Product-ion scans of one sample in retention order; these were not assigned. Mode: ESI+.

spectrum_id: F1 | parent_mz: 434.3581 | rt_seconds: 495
m/e, I
434.356, 999
392.311, 538
393.312, 130
154.085, 37
394.315, 20
432.310, 11
107.076, 8
390.381, 8
231.154, 8
418.383, 8
311.264, 8
95.089, 7
300.187, 7
394.276, 7
238.149, 7
169.104, 7
239.119, 7
135.079, 7
372.788, 7
191.116, 6
313.280, 6
387.267, 6
252.138, 6
361.195, 6
204.128, 6
414.335, 6
170.019, 6
333.225, 6

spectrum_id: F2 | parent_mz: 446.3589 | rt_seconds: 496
m/e, I
446.356, 999
120.082, 888
404.308, 516
166.087, 493
403.309, 87
405.313, 79
121.086, 70
405.276, 53
444.336, 47
402.268, 44
208.137, 43
95.091, 40
140.065, 38
402.299, 38
406.327, 37
428.358, 28
167.089, 28
361.299, 27
182.130, 26
259.247, 25
403.214, 25
430.362, 25
426.409, 24
403.248, 23
404.207, 23
131.045, 22
132.048, 22
271.114, 22

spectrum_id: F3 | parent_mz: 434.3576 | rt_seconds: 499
m/e, I
434.357, 999
392.311, 798
393.312, 128
132.102, 82
174.146, 42
154.082, 42
432.350, 26
432.305, 25
265.254, 23
414.355, 22
149.132, 20
394.317, 19
174.129, 18
415.344, 17
350.330, 17
100.079, 16
392.199, 16
374.305, 14
121.101, 13
390.305, 13
97.094, 13
279.237, 13
417.367, 12
107.086, 12
109.068, 12
240.089, 12
226.139, 12
237.204, 12

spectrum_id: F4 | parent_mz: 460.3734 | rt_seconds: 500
m/e, I
460.372, 999
418.327, 532
419.329, 142
154.084, 22
420.336, 21
419.267, 16
418.201, 7
120.085, 7
166.087, 5

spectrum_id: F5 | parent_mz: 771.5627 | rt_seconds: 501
m/e, I
137.046, 999
415.268, 638
507.315, 329
753.552, 281
489.304, 276
771.563, 201
754.557, 143
416.269, 143
508.320, 101
490.313, 93
339.290, 86
433.279, 65
138.049, 56
769.503, 40
755.551, 38
279.223, 35
340.292, 32
769.584, 29
353.265, 28
417.272, 28
617.511, 28
211.082, 24
434.289, 23
227.129, 22
509.328, 19
768.504, 19
491.283, 19
491.312, 18

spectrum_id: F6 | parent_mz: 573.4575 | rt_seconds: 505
m/e, I
573.457, 999
531.409, 526
418.327, 225
532.416, 205
219.148, 155
154.086, 79
419.326, 50
533.415, 42
339.285, 31
531.309, 29
311.190, 29
133.103, 27
191.157, 24
571.405, 23
293.184, 20
289.180, 19
155.089, 18
121.102, 18
220.155, 15
107.088, 13
239.125, 13
147.115, 13
532.323, 13
277.211, 13
286.253, 12
400.312, 12
420.318, 11
237.162, 11

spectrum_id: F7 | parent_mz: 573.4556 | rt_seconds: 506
m/e, I
573.458, 999
531.411, 524
418.328, 218
532.419, 179
219.149, 111
154.085, 91
419.329, 69
533.423, 50
317.174, 36
339.290, 33
191.150, 29
311.192, 29
289.175, 23
261.146, 21
119.086, 21
133.100, 20
535.368, 19
571.406, 18
143.084, 18
109.099, 16
220.139, 15
217.156, 15
95.087, 15
171.119, 15
157.090, 14
161.096, 14
293.181, 14
105.069, 13

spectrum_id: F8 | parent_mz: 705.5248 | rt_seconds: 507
m/e, I
705.524, 999
703.509, 267
367.245, 106
184.074, 68
702.485, 43
339.289, 42
423.270, 34
355.261, 23
313.273, 22
664.461, 20
662.461, 20
549.380, 20
391.241, 19
393.263, 19
368.246, 19
645.464, 18
671.476, 18
533.381, 16
647.476, 15
424.276, 14
703.335, 14
341.293, 13
395.283, 13
95.088, 13
550.383, 12
648.497, 12
340.290, 12
145.099, 11

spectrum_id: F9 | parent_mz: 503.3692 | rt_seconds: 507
m/e, I
503.369, 999
443.313, 251
444.314, 136
383.257, 99
443.268, 71
445.329, 67
401.264, 67
341.206, 65
461.319, 57
361.267, 54
413.334, 37
341.168, 37
462.304, 35
385.246, 32
363.283, 31
431.347, 30
384.234, 29
149.099, 27
342.218, 26
109.104, 25
460.311, 24
135.105, 22
166.084, 22
121.103, 21
471.343, 21
119.083, 21
337.249, 20
107.083, 20

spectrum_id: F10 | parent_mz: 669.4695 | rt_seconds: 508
m/e, I
669.470, 999
667.458, 324
331.189, 159
339.288, 138
413.267, 76
517.395, 61
515.373, 58
313.271, 57
333.209, 51
387.220, 49
666.475, 42
630.470, 41
389.226, 40
666.447, 40
391.249, 37
628.460, 37
335.216, 35
329.171, 33
199.119, 33
357.189, 33
311.253, 32
414.270, 29
171.108, 27
629.479, 27
265.244, 27
159.114, 27
149.133, 26
275.188, 26

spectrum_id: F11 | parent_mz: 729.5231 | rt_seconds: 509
m/e, I
729.524, 999
727.486, 218
339.290, 86
391.249, 80
447.271, 51
726.509, 48
673.509, 38
204.085, 37
311.262, 32
392.258, 31
369.352, 29
392.224, 28
671.480, 28
264.267, 27
184.071, 23
727.355, 23
340.292, 22
389.231, 22
198.152, 22
109.101, 22
341.303, 21
345.226, 21
391.178, 21
531.377, 21
672.489, 20
567.383, 20
419.279, 20
449.283, 20

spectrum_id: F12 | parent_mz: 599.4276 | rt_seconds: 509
m/e, I
599.429, 999
289.175, 179
311.251, 87
345.200, 59
317.175, 54
313.267, 38
261.143, 33
597.440, 30
133.105, 28
311.290, 28
290.177, 27
339.284, 25
596.606, 24
173.136, 22
171.116, 22
210.196, 22
161.101, 21
312.330, 21
271.208, 21
273.177, 21
107.088, 20
147.114, 19
312.301, 19
159.113, 19
597.587, 19
119.088, 18
283.248, 18
293.209, 17

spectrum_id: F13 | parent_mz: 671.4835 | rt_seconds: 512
m/e, I
671.484, 999
669.470, 496
333.200, 108
339.290, 106
668.465, 47
389.223, 46
313.278, 44
357.206, 43
335.217, 42
355.262, 38
184.073, 36
325.214, 27
334.209, 26
533.388, 24
630.480, 22
669.335, 22
391.244, 21
331.183, 21
637.489, 21
299.199, 20
517.394, 18
655.488, 17
386.198, 17
332.191, 15
603.458, 15
109.104, 14
335.170, 14
667.460, 14

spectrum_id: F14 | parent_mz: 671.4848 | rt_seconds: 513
m/e, I
671.483, 999
669.471, 208
333.202, 142
339.284, 52
389.231, 44
335.220, 43
334.209, 37
355.260, 35
668.465, 25
533.380, 24
357.204, 22
184.074, 21
313.278, 20
669.372, 19
391.239, 17
390.236, 16
340.292, 15
415.238, 13
331.191, 13
95.087, 11
603.453, 10
171.118, 9
534.372, 9
161.099, 9
392.245, 9
655.475, 9
630.476, 9
329.174, 9

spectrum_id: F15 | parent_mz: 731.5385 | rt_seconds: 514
m/e, I
731.539, 999
729.525, 222
393.259, 118
449.271, 43
339.290, 40
728.504, 30
394.261, 26
417.257, 23
673.503, 16
671.460, 15
533.384, 14
393.191, 13
450.286, 11
319.238, 11
337.253, 11
340.292, 11
394.222, 10
391.238, 10
729.328, 9
661.451, 9
313.269, 9
451.294, 8
674.489, 8
672.467, 7
473.280, 7
395.253, 7
184.074, 7
355.261, 7

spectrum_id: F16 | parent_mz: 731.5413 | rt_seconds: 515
m/e, I
731.541, 999
729.527, 130
393.259, 103
449.288, 44
339.285, 44
394.262, 29
673.502, 20
450.292, 16
319.238, 15
728.505, 14
417.258, 12
337.251, 12
340.294, 11
671.488, 9
473.284, 8
672.466, 8
545.415, 7
533.388, 7
693.529, 6
729.341, 6
418.268, 5

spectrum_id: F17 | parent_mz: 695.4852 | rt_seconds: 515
m/e, I
695.486, 999
693.522, 195
357.200, 192
339.288, 90
692.501, 81
413.231, 79
358.201, 41
340.297, 36
414.235, 30
264.263, 30
383.221, 29
415.234, 24
359.218, 20
625.437, 18
325.209, 17
303.228, 16
355.197, 15
313.280, 15
598.415, 15
143.086, 15
627.462, 14
693.381, 14
355.253, 14
691.512, 14
353.226, 14
368.207, 14
385.196, 14
185.132, 14

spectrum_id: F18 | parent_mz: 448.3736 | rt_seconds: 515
m/e, I
448.373, 999
406.325, 365
429.389, 147
404.317, 146
407.329, 134
430.396, 110
446.361, 109
401.390, 79
446.333, 74
402.382, 52
390.283, 49
401.349, 42
120.082, 41
405.305, 40
192.093, 38
408.323, 37
428.330, 35
260.082, 34
362.302, 33
324.328, 32
166.113, 32
270.149, 32
373.370, 31

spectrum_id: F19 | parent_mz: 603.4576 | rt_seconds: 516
m/e, I
603.454, 999
601.441, 565
601.342, 173
247.167, 112
600.439, 95
275.202, 83
277.213, 70
219.177, 69
276.203, 65
313.270, 63
133.104, 59
339.279, 55
291.189, 53
349.236, 52
151.117, 52
601.519, 49
319.220, 49
135.121, 44
147.116, 43
248.168, 42
121.100, 42
273.175, 42
248.189, 39
259.196, 39
149.128, 37
585.454, 37
249.143, 37
285.217, 37

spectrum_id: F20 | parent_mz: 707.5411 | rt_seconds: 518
m/e, I
707.542, 999
705.519, 219
395.279, 116
704.500, 39
451.293, 37
339.291, 27
313.276, 27
396.281, 22
184.071, 18
452.301, 17
649.501, 15
289.177, 14
367.232, 14
671.491, 14
369.350, 13
507.361, 12
393.261, 12
314.276, 12
671.432, 11
647.465, 11
507.327, 10
451.227, 10
705.348, 10
265.254, 10
341.302, 9
365.181, 9
340.291, 9
290.184, 9

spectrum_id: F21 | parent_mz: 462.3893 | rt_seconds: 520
m/e, I
462.390, 999
420.348, 420
421.344, 128
460.372, 63
362.343, 59
460.330, 53
460.404, 51
299.064, 40
180.107, 39
108.083, 38
154.089, 36
444.367, 34
138.946, 31
155.085, 31
301.072, 30
422.351, 30
418.347, 30
167.060, 28
179.071, 28
419.312, 28
131.082, 27
443.412, 27
292.147, 27
125.063, 27
280.286, 26
169.128, 25
177.074, 25

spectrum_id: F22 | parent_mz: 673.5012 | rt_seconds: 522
m/e, I
347.290, 999
673.499, 791
348.294, 229
671.484, 74
335.218, 68
391.242, 33
349.295, 32
336.222, 17
670.479, 16
339.291, 14
533.383, 14
392.251, 13

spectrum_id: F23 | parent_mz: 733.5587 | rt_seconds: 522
m/e, I
733.558, 999
731.543, 239
395.274, 94
451.299, 52
730.530, 35
339.288, 32
396.274, 21
533.378, 18
393.268, 14
452.307, 14
633.467, 9
673.450, 8
729.538, 8
393.227, 7
674.509, 7
449.281, 7
675.530, 6
419.276, 6
673.532, 6
265.256, 6
332.252, 6
730.387, 6
277.225, 6
378.272, 6
161.132, 6
278.221, 6
673.503, 6
634.481, 6

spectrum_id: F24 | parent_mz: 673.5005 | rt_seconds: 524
m/e, I
673.501, 999
347.290, 553
671.483, 145
348.292, 122
335.216, 107
391.243, 54
339.288, 26
533.378, 24
670.471, 21
336.219, 18
184.073, 17
559.396, 16
632.498, 12
333.198, 11
349.300, 11
392.249, 10
313.268, 10
341.303, 9
359.222, 8
393.261, 8
331.191, 8
573.409, 8
337.221, 8
519.420, 7
340.291, 7
574.411, 6

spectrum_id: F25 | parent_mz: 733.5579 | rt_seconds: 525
m/e, I
733.555, 999
731.541, 452
395.276, 118
730.512, 58
451.300, 57
393.259, 47
731.425, 40
339.285, 39
533.384, 26
396.270, 19
419.269, 17
452.298, 15
697.490, 15
731.373, 14
449.300, 14
673.507, 14
340.293, 13
141.127, 12
219.143, 12
369.339, 11
313.265, 11
675.507, 11
715.538, 10
420.279, 10
140.115, 10
277.224, 10
165.131, 10
450.300, 10

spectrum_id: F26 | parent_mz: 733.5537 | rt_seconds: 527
m/e, I
733.556, 999
731.540, 968
393.261, 98
449.282, 98
730.527, 87
451.303, 87
395.261, 66
339.280, 45
730.447, 38
533.378, 38
729.512, 35
631.442, 31
603.529, 30
394.259, 27
452.308, 27
578.391, 27
689.498, 27
342.209, 25
379.291, 25
395.212, 24
376.223, 23
369.342, 23
391.243, 23
140.112, 22
341.201, 21
714.547, 21
147.120, 20
549.388, 20

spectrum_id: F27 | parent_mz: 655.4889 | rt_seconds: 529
m/e, I
655.485, 999
653.472, 255
317.206, 113
339.286, 98
373.235, 55
652.521, 53
355.265, 53
318.209, 31
374.236, 20
121.104, 19
299.188, 19
340.289, 16
319.221, 15
356.257, 14
353.257, 14
401.268, 13
377.269, 13
135.120, 13
318.167, 13
279.232, 12
153.125, 12
131.088, 12
341.213, 12
95.088, 11
297.194, 11
341.313, 11
107.089, 10
317.127, 9

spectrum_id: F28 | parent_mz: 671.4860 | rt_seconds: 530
m/e, I
671.482, 999
355.264, 278
333.202, 205
347.291, 176
669.466, 161
339.287, 159
668.462, 124
389.233, 101
391.236, 80
335.223, 79
356.263, 62
348.292, 60
605.472, 46
314.203, 38
145.100, 32
147.116, 32
337.257, 31
390.240, 27
387.231, 26
313.277, 25
331.181, 25
261.178, 24
341.295, 24
213.136, 23
334.217, 23
339.224, 22
340.295, 22
139.076, 22

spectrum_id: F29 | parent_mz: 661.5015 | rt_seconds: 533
m/e, I
661.500, 999
323.218, 67
351.249, 62
659.482, 33
658.507, 32
379.244, 26
407.271, 21
324.225, 16
352.256, 15
311.260, 13
339.290, 12
408.281, 9
380.245, 6
353.246, 6
313.273, 5

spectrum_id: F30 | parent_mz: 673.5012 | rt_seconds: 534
m/e, I
673.500, 999
671.484, 504
333.202, 195
339.287, 92
335.216, 90
389.232, 83
670.460, 76
355.263, 59
184.075, 55
318.213, 50
395.276, 49
337.236, 48
410.268, 45
347.281, 45
605.480, 42
391.242, 41
346.247, 35
393.257, 34
341.307, 31
340.293, 31
313.276, 30
311.256, 30
336.225, 29
346.224, 28
356.270, 28
347.213, 27
163.116, 26
585.413, 26

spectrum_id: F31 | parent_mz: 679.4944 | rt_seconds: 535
m/e, I
677.529, 999
679.485, 774
676.519, 435
677.458, 404
339.287, 150
395.267, 128
676.435, 103
399.251, 96
341.211, 78
339.256, 78
339.197, 75
161.131, 72
676.383, 64
677.361, 61
311.249, 55
369.353, 55
425.271, 53
367.231, 51
343.227, 51
396.279, 46
351.253, 44
319.208, 42
396.344, 40
367.207, 38
184.074, 38
109.090, 35
677.329, 35
95.088, 35

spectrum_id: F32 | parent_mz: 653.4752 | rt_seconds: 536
m/e, I
653.476, 999
315.194, 205
651.515, 194
339.288, 143
371.217, 90
650.505, 57
316.199, 47
395.277, 38
340.294, 36
355.272, 30
317.190, 30
317.210, 29
583.436, 26
373.231, 26
133.104, 26
339.234, 25
399.231, 25
109.104, 22
161.129, 20
372.224, 19
313.245, 18
119.087, 17
369.249, 17
147.113, 16
265.246, 16
650.398, 16
97.100, 15
311.225, 15

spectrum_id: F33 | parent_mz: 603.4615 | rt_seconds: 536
m/e, I
603.457, 999
601.438, 268
275.209, 186
313.275, 163
291.191, 146
311.254, 90
292.188, 86
339.288, 84
135.116, 71
349.228, 70
319.209, 66
279.235, 61
601.317, 61
109.101, 60
293.218, 59
149.101, 59
589.481, 56
249.184, 56
171.115, 55
293.203, 53
95.084, 52
601.371, 52
141.129, 51
289.172, 44
340.288, 44
587.461, 44
347.209, 42
223.199, 42

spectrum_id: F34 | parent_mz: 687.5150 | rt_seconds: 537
m/e, I
687.514, 999
685.496, 381
184.071, 245
351.241, 113
684.513, 85
684.475, 83
375.250, 74
629.476, 70
407.280, 60
377.228, 55
685.386, 55
405.224, 50
619.478, 44
347.177, 43
339.259, 42
433.241, 42
631.393, 40
331.259, 39
340.294, 36
646.526, 35
327.229, 33
627.462, 33
339.296, 31
350.235, 31
422.276, 31
105.072, 31
324.251, 31
113.062, 30

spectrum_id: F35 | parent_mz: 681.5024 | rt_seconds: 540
m/e, I
681.503, 999
679.490, 215
678.533, 103
339.287, 67
399.245, 59
369.234, 58
425.251, 44
343.223, 43
679.560, 38
401.262, 31
313.273, 29
344.216, 27
341.197, 26
199.145, 26
395.288, 24
678.389, 24
375.257, 24
400.251, 22
396.275, 22
171.121, 19
314.268, 17
142.156, 17
369.353, 16
341.304, 16
264.267, 15
239.241, 15
426.277, 15
428.289, 15

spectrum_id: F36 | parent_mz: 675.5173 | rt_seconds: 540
m/e, I
675.513, 999
673.500, 339
335.219, 88
395.281, 53
339.292, 49
609.455, 47
336.220, 43
672.493, 37
673.392, 36
391.228, 28
393.261, 24
337.217, 24
341.294, 22
610.455, 19
340.296, 17
351.256, 16
318.208, 16
549.421, 15
277.192, 15
313.275, 15
673.587, 15
535.398, 14
337.245, 14
311.213, 13
392.267, 13
159.114, 12
317.226, 12
395.217, 12

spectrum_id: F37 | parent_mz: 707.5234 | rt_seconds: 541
m/e, I
707.522, 999
369.237, 114
705.514, 87
339.281, 62
425.260, 43
704.479, 31
225.112, 17
575.504, 16
340.266, 15
367.248, 14
369.174, 14
451.300, 13
131.085, 12
311.237, 12
341.282, 12
97.103, 12
704.424, 12
703.497, 12
351.221, 11
318.247, 11
340.297, 11
123.118, 10
373.243, 10
395.278, 10
142.061, 10
370.234, 10
239.231, 10
269.132, 10

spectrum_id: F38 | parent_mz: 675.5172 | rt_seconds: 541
m/e, I
675.514, 999
673.498, 337
335.217, 150
609.447, 112
393.250, 70
391.223, 67
391.249, 67
395.279, 52
339.289, 41
337.232, 37
672.481, 36
673.374, 35
336.223, 33
610.447, 32
395.244, 30
341.307, 28
145.102, 27
673.321, 21
351.255, 20
363.244, 18
305.236, 17
215.176, 17
561.417, 17
410.292, 17
394.274, 16
161.131, 16
338.247, 16
392.247, 16

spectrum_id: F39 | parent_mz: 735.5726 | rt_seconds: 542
m/e, I
735.574, 999
733.557, 374
732.542, 129
395.276, 96
405.310, 79
451.301, 70
369.358, 47
227.129, 46
423.318, 41
731.550, 34
732.454, 33
340.296, 32
601.478, 31
535.369, 31
678.548, 30
406.321, 28
339.289, 28
135.121, 27
601.518, 26
168.146, 25
269.139, 25
147.081, 24
339.253, 24
396.256, 24
675.486, 24
137.081, 24
341.288, 23
677.485, 23

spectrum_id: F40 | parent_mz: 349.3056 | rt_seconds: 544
m/e, I
347.341, 999
137.107, 133
138.110, 33
304.282, 32
135.095, 31
149.106, 21
347.189, 21
151.125, 21
305.289, 19
319.305, 19
136.104, 18
177.121, 17
185.137, 16
330.319, 15
291.281, 15
150.111, 15
319.273, 14
164.132, 13
122.093, 13
318.297, 13
165.151, 12
304.248, 12
108.072, 11
333.298, 11
332.323, 10
124.100, 10
163.118, 10

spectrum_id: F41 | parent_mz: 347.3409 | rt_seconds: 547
m/e, I
347.341, 999
137.107, 107
136.098, 47
123.095, 26
149.111, 26
121.081, 25
345.314, 24
108.071, 23
291.275, 23
166.148, 23
304.291, 20
135.093, 19
290.272, 18
151.119, 17
305.287, 17
149.096, 16
304.267, 16
275.235, 15
108.028, 14
224.221, 14
318.297, 14
318.244, 14

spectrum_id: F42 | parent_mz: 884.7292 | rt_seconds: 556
m/e, I
884.738, 999
882.717, 273
290.210, 159
881.696, 80
880.739, 60
577.515, 51
881.620, 49
109.102, 45
602.464, 40
154.117, 38
618.474, 37
578.541, 35
100.116, 35
600.468, 34
882.556, 32
95.087, 31
880.684, 30
291.225, 30
140.106, 28
262.183, 28
881.535, 28
646.511, 27
602.392, 26
630.506, 25
603.527, 25
261.202, 25
149.100, 24
308.213, 23

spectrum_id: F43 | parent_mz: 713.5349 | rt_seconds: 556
m/e, I
713.532, 999
710.519, 187
711.522, 167
427.281, 125
375.254, 88
428.283, 87
431.263, 84
339.278, 69
710.463, 62
379.284, 61
209.120, 57
432.292, 48
120.993, 42
242.178, 42
377.270, 42
432.236, 42
433.284, 40
245.222, 39
575.412, 38
711.441, 38
109.103, 37
432.264, 37
373.210, 36
342.161, 35
674.510, 35
447.288, 35
657.440, 35
429.262, 34

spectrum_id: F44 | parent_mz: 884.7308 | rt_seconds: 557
m/e, I
884.738, 999
882.718, 280
290.212, 159
881.735, 128
882.616, 102
128.141, 52
881.617, 47
880.709, 47
308.214, 45
882.528, 45
600.453, 43
732.615, 41
262.181, 38
603.486, 38
601.461, 38
291.215, 36
100.115, 34
577.535, 30
628.483, 30
880.653, 29
602.474, 28
577.500, 27
866.651, 26
137.130, 26
647.527, 26
604.370, 25
603.528, 25
438.319, 24

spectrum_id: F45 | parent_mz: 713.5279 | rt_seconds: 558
m/e, I
713.530, 999
710.537, 132
711.522, 123
431.268, 102
375.247, 88
711.458, 53
428.285, 29
377.244, 28
379.279, 27
339.278, 25
433.276, 25
649.464, 21
657.499, 20
431.203, 18
116.074, 18
427.267, 17
383.322, 17
432.265, 17
649.501, 17
335.188, 16
347.273, 16
647.518, 16
301.214, 16
123.115, 15
147.114, 15
199.153, 15
250.198, 15
387.272, 15

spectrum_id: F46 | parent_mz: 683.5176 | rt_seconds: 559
m/e, I
683.521, 999
681.503, 743
401.264, 569
612.469, 170
402.264, 169
181.081, 164
339.291, 134
343.220, 112
347.204, 111
399.251, 90
425.264, 80
680.497, 77
681.398, 74
613.467, 73
400.250, 70
641.493, 67
359.205, 65
426.256, 63
401.181, 48
153.127, 47
371.228, 44
611.466, 44
341.307, 42
403.254, 42
403.285, 40
681.655, 39
339.233, 38
375.243, 36

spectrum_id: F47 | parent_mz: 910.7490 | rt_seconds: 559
m/e, I
910.749, 999
290.204, 125
908.745, 109
908.660, 84
907.692, 73
907.776, 70
906.744, 63
646.502, 55
628.468, 51
291.217, 50
907.612, 48
308.235, 46
893.634, 34
603.509, 31
302.173, 30
604.540, 30
908.548, 30
629.490, 30
647.515, 29
906.643, 29
906.595, 27
239.239, 27
907.502, 26
323.150, 25
779.490, 24
290.141, 24
142.139, 23
908.492, 23

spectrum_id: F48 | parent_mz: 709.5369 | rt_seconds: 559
m/e, I
709.538, 999
707.526, 711
425.264, 384
375.245, 261
426.272, 203
638.478, 154
370.242, 140
369.225, 138
427.266, 135
706.527, 128
637.485, 107
639.490, 79
123.117, 73
638.365, 69
293.218, 65
177.128, 61
209.121, 59
361.269, 56
707.389, 55
369.347, 54
339.294, 51
638.421, 51
95.088, 49
287.169, 48
380.299, 48
671.469, 48
429.297, 47
638.260, 46

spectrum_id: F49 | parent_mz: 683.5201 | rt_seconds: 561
m/e, I
683.517, 999
401.263, 340
681.502, 317
399.248, 164
400.252, 144
181.085, 102
343.228, 100
402.273, 93
403.261, 89
345.202, 64
369.311, 64
347.216, 59
377.266, 57
359.217, 56
680.543, 52
429.296, 50
339.273, 49
133.109, 48
375.251, 47
282.267, 46
263.153, 46
681.381, 46
396.255, 45
223.130, 41
397.240, 41
145.104, 40
464.343, 39
319.212, 39

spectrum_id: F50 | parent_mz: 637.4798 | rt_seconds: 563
m/e, I
637.484, 999
635.512, 276
634.517, 251
339.292, 233
277.220, 232
361.259, 155
107.087, 120
351.248, 105
179.145, 101
121.107, 98
341.314, 87
299.187, 78
336.350, 77
386.264, 74
356.235, 71
105.069, 69
161.137, 69
149.102, 67
377.259, 66
353.278, 65
357.239, 65
225.149, 64
320.164, 64
603.523, 63
199.141, 62
341.267, 61
204.152, 58
297.210, 57

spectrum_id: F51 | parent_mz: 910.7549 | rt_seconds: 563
m/e, I
910.752, 999
290.208, 151
907.762, 142
908.721, 135
628.493, 96
646.514, 96
908.626, 83
603.540, 66
907.670, 52
907.603, 52
109.104, 51
629.489, 47
291.211, 44
603.492, 42
890.693, 41
906.731, 38
631.468, 37
906.766, 34
182.124, 32
508.452, 31
250.122, 30
340.293, 30
306.245, 27
174.112, 27
156.178, 26
287.234, 26
629.412, 26
426.287, 25

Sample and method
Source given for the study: animalia
Acquired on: maXis
Preparation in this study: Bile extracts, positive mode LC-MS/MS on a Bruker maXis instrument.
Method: positive mode LC-MS/MS, maXis
Material: bile
Dataset: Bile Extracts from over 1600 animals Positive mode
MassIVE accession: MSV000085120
